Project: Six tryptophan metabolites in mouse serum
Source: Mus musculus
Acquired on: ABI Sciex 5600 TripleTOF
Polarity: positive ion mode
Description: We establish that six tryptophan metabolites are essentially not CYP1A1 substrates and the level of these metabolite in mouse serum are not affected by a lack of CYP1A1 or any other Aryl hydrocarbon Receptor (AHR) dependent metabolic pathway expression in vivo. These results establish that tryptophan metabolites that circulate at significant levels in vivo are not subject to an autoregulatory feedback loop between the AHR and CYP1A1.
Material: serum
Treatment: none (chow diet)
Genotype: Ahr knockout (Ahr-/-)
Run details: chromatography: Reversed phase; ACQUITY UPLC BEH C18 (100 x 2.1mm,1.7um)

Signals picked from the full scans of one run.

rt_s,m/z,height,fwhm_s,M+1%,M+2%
878,545.872,1.6e3,16,-,-
878,674.456,1.3e3,26,-,-
881,504.343,6.1e3,13,30,-
881,506.360,2.8e3,10,-,-
881,521.345,2.0e3,13,-,-
881,643.414,1.9e3,13,76,-
881,630.443,1.7e3,16,63,-
881,640.934,1.6e3,18,60,-
881,632.422,1.5e3,10,-,-
881,744.555,1.4e3,62,-,-
883,482.360,3.3e4,8,26,-
883,608.462,3.8e3,28,40,-
883,676.420,1.7e3,13,23,-
888,675.542,3.4e3,28,50,-
888,284.294,1.7e3,18,-,-
888,329.270,1.6e3,26,-,-
896,548.370,6.6e4,8,27,5
896,570.352,8.4e3,13,-,-
896,464.312,3.4e3,10,-,-
899,510.356,1.3e5,8,23,4
899,723.429,2.3e4,8,40,-
899,532.338,1.8e4,13,26,5
899,508.376,1.7e4,10,28,-
899,701.447,7.1e3,8,-,-
899,530.357,2.9e3,8,-,-
899,423.252,2.7e3,31,33,55
899,468.308,2.0e3,10,-,-
899,746.505,1.9e3,8,-,-
899,283.641,1.3e3,13,-,-
901,590.382,1.1e4,10,-,-
901,323.219,1.8e3,8,-,-
901,780.583,1.7e3,49,44,-
904,812.616,6.1e4,67,53,13
904,834.597,1.0e4,47,52,-
904,787.603,9.1e3,65,-,-
904,746.605,5.7e3,73,55,24
904,808.581,3.5e3,49,61,-
904,774.599,3.3e3,73,-,-
904,801.618,3.1e3,75,-,-
904,768.586,1.5e3,41,-,-
907,283.263,2.9e4,18,24,3
907,810.598,1.0e4,57,59,-
907,380.209,6.1e3,18,25,44
907,824.615,2.4e3,67,59,-
907,784.582,2.4e3,52,47,-
907,339.182,2.1e3,21,27,48
909,265.253,9.8e3,21,18,-
909,820.620,2.7e3,62,78,-
909,796.618,2.4e3,60,-,-
909,227.200,1.7e3,23,-,-
909,769.592,1.5e3,41,47,-
909,409.257,1.3e3,10,-,-
912,509.278,1.9e3,28,44,-
912,650.416,1.7e3,13,-,-
912,773.622,1.6e3,34,-,-
912,594.448,1.4e3,18,49,-
914,536.370,9.6e3,13,27,-
917,666.433,7.8e3,10,36,11
917,688.413,1.3e3,10,-,-
920,277.216,6.3e3,8,-,-
927,524.370,2.4e5,10,49,5
927,546.353,3.0e4,10,27,5
927,482.322,4.7e3,13,25,-
927,290.649,2.3e3,8,-,-
927,311.163,2.0e3,8,-,-
927,281.663,1.9e3,8,-,-
930,760.580,2.7e3,10,-,-
930,771.607,2.4e3,21,-,-
930,661.311,1.8e3,49,-,-
932,822.633,2.7e3,52,-,-
935,532.354,2.4e3,18,-,-
943,429.318,2.0e3,13,-,-
943,385.292,1.8e3,10,-,-
948,482.324,4.4e4,8,21,3
948,504.306,1.8e3,10,-,-
951,524.370,1.5e6,10,-,-
951,546.353,1.1e5,10,31,4
951,552.331,2.0e4,10,64,-
951,290.649,8.6e3,13,27,-
951,506.361,4.5e3,16,33,-
951,311.162,4.5e3,13,43,-
951,281.662,4.3e3,13,-,-
951,291.648,2.9e3,13,-,-
953,525.374,9.5e5,8,21,1
953,531.015,6.5e3,10,-,-
953,805.526,3.8e3,13,-,-
953,312.160,2.0e3,13,-,-
953,685.442,2.0e3,18,36,-
953,853.641,1.5e3,16,-,-
953,684.450,1.4e3,13,-,-
956,391.333,1.9e3,135,-,-
958,747.608,2.8e3,98,-,-
958,800.668,2.4e3,13,-,-
958,840.639,1.5e3,16,-,-
958,546.282,1.4e3,34,-,-
961,532.355,2.2e3,44,40,-
964,638.402,1.8e3,8,-,-
966,303.232,1.7e4,8,19,-
969,550.386,4.1e4,8,28,-
969,508.340,1.9e3,10,-,-
969,818.554,1.9e3,18,-,-
971,572.367,4.6e3,8,31,-
974,311.294,1.9e3,28,28,-
976,355.285,2.0e3,10,-,-
982,279.232,5.1e4,10,19,-
982,335.152,4.3e3,10,-,-
982,261.221,1.9e3,10,-,-
982,337.149,1.6e3,10,-,-
982,509.278,1.4e3,31,46,-
984,466.330,4.3e3,10,27,-
984,552.400,3.0e3,10,-,-
984,768.589,1.4e3,10,-,-
989,510.392,5.9e3,10,27,-
989,468.344,2.4e3,8,-,-
997,650.438,5.1e3,10,41,9
997,538.386,2.9e3,18,29,17
1000,355.284,1.6e4,10,23,-
1000,377.266,7.8e3,8,-,-
1000,263.237,4.1e3,10,-,-
1000,337.273,4.0e3,10,24,-
1008,367.189,8.4e3,10,23,41
1008,229.216,2.1e3,10,-,-
1008,326.162,1.7e3,10,-,-
1008,785.588,1.7e3,13,-,-
1010,487.360,2.0e3,21,-,-
1015,680.485,3.9e3,10,44,-
1021,538.386,2.4e4,10,26,-
1021,443.334,4.8e3,23,29,-
1021,399.308,3.0e3,23,-,-
1021,560.369,1.9e3,10,-,-
1026,338.342,1.9e4,26,23,4
1026,256.264,2.4e3,13,-,-
1031,329.248,1.6e5,10,27,3
1031,311.237,7.2e3,10,22,-
1031,385.167,6.6e3,10,25,43
1031,373.212,1.7e3,13,-,-
1031,305.248,1.7e3,13,-,-
1031,768.585,1.4e3,23,-,-
1033,798.630,1.5e3,13,-,-
1036,808.583,2.6e3,18,-,-
1036,823.597,1.7e3,16,-,-
1036,730.573,1.6e3,31,-,-
1036,758.570,1.5e3,13,33,-
1039,811.601,7.7e3,26,-,-
1039,352.178,6.6e3,10,23,44
1039,834.598,5.0e3,23,-,-
1039,311.152,2.8e3,10,-,-
1039,784.581,2.6e3,21,-,-
1039,706.497,2.1e3,18,60,29
1039,822.599,1.6e3,26,-,-
1039,562.369,1.5e3,10,-,-
1041,255.232,2.4e4,13,21,-
1041,237.221,1.4e4,13,18,-
1041,580.433,5.4e3,16,32,12
1041,219.211,2.7e3,10,-,-
1046,723.540,3.8e3,39,-,-
1046,694.465,3.4e3,10,16,-
1052,701.558,1.8e4,34,40,10
1054,342.278,8.6e3,31,47,-
1054,576.331,7.9e3,10,35,-
1054,553.255,3.4e3,10,35,-
1054,531.273,3.2e3,13,44,11
1054,379.243,1.7e3,28,41,-
1054,724.543,1.4e3,39,-,-
1062,789.619,7.4e4,10,-,-
1062,361.167,2.7e3,13,27,-
1062,951.564,1.4e3,13,64,-
1065,305.248,3.4e4,10,29,-
1065,287.237,3.0e3,10,22,-
1070,506.360,1.7e3,41,-,-
1077,790.522,7.7e3,10,49,13
1080,606.448,2.6e3,18,48,29
1083,637.304,3.2e3,10,-,-
1085,659.286,3.1e3,10,-,-
1088,788.616,1.0e5,122,-,-
1088,281.248,7.1e4,10,22,2
1088,810.598,4.4e4,10,45,-
1088,263.237,3.7e4,10,18,2
1088,337.168,1.8e4,13,19,39
1088,762.600,1.2e4,91,40,15
1088,834.597,1.1e4,10,44,-
1088,774.600,7.7e3,80,50,17
1088,800.615,7.7e3,186,69,20
1088,778.574,7.2e3,197,56,-
1088,838.630,5.9e3,153,58,19
1088,245.226,5.3e3,10,19,-
1088,796.582,5.1e3,13,35,16
1088,799.667,5.0e3,18,-,-
1088,836.612,4.9e3,23,62,-
1088,808.583,4.9e3,13,60,-
1088,660.307,4.7e3,179,28,-
1088,784.583,4.5e3,10,-,-
1088,824.616,4.1e3,41,49,37
1088,772.618,3.8e3,91,60,-
1088,822.599,3.8e3,10,65,-
1088,614.398,3.8e3,10,40,-
1088,771.609,3.7e3,65,-,-
1088,785.585,3.6e3,10,-,-
1088,561.487,3.4e3,10,-,-
1088,754.573,3.3e3,176,58,52
1088,860.612,3.2e3,13,58,-
1088,768.586,2.8e3,10,-,-
1088,769.591,2.6e3,21,64,-
1088,752.558,2.2e3,28,59,-
1088,846.601,2.2e3,8,36,-
1088,822.635,2.0e3,28,53,-
1088,878.583,2.0e3,13,28,-
1088,862.629,1.8e3,21,-,-
1088,543.476,1.6e3,10,-,-
1088,211.169,1.5e3,13,-,-
1088,844.616,1.5e3,13,76,-
1088,225.185,1.4e3,13,-,-
1088,341.162,1.4e3,10,-,-
1088,717.563,1.4e3,91,37,-
1088,685.435,1.4e3,16,-,-
1088,858.599,1.4e3,13,35,-
1088,842.603,1.4e3,10,59,-
1090,331.263,1.5e4,13,18,-
1090,790.622,1.3e4,65,20,-
1090,794.602,2.6e3,13,72,-
1090,705.555,2.3e3,28,61,15
1090,353.267,1.9e3,8,-,-
1090,760.589,1.7e3,18,-,-
1090,643.526,1.7e3,13,62,-
1090,325.212,1.6e3,13,-,-
1090,849.617,1.6e3,10,-,-
1090,827.634,1.5e3,93,62,-
1090,801.566,1.4e3,16,50,56
1096,357.300,1.6e3,10,-,-
1103,816.537,4.6e3,10,50,17
1103,457.350,2.3e3,26,25,-
1103,678.469,2.1e3,13,46,-
1111,552.402,1.3e4,10,35,7
1119,506.360,2.0e3,54,-,-
1132,357.300,1.5e4,13,23,4
1132,339.289,4.6e3,13,24,-
1132,379.282,3.8e3,10,-,-
1132,265.252,1.8e3,10,-,-
1134,578.417,2.2e3,13,38,-
1142,413.785,1.3e3,54,62,-
